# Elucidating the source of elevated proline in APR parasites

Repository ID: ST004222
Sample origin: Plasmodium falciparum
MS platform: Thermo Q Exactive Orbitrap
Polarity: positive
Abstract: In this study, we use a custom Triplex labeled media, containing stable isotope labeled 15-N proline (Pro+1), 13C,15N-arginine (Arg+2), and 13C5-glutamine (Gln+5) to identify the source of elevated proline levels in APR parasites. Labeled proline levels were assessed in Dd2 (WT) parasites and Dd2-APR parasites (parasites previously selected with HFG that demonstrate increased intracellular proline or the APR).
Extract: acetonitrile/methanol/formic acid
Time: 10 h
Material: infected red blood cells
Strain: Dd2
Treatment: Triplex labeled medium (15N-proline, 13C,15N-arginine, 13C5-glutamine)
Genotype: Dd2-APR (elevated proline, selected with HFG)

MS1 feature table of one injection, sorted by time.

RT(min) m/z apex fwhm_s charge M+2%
14.23 752.896 1.2e5 2 - -
14.23 688.593 4.6e5 2 - -
14.24 720.526 2.1e5 5 - -
14.24 757.003 1.9e5 4 - -
14.24 718.719 1.6e5 2 - -
14.24 754.251 1.6e5 4 - -
14.24 716.764 1.4e5 2 - -
14.24 758.106 1.2e5 2 - -
14.24 688.503 5.6e5 3 - -
14.24 658.657 1.8e5 3 - -
14.24 658.701 1.7e5 2 - -
14.24 755.143 1.5e5 2 - -
14.24 756.649 1.4e5 7 - -
14.24 719.331 1.3e5 3 - -
14.24 719.386 1.2e5 8 - -
14.25 757.604 2.2e5 3 - -
14.25 758.251 2.1e5 3 - -
14.25 756.502 2.0e5 4 - -
14.25 756.305 1.1e5 4 - -
14.26 758.500 1.2e5 2 - -
14.26 758.452 1.3e5 6 - -
14.26 755.602 1.2e5 2 - -
14.27 720.573 2.0e5 4 - -
14.27 719.099 1.9e5 3 - -
14.27 688.321 1.4e5 5 - -
14.27 722.479 1.8e5 5 - -
14.28 722.285 1.4e5 2 - -
14.28 720.289 1.2e5 3 - -
14.28 722.247 1.2e5 2 - -
14.28 718.382 1.2e5 3 - -
14.28 720.668 1.4e5 5 - -
14.28 754.348 1.2e5 7 - -
14.29 757.502 4.7e5 1 - -
14.29 757.052 3.4e5 2 - -
14.29 658.611 1.9e5 2 - -
14.29 718.479 1.2e5 3 - -
14.29 688.686 2.3e5 3 - -
14.29 688.778 2.2e5 1 - -
14.29 740.081 1.1e5 2 - -
14.30 688.366 2.6e5 2 - -
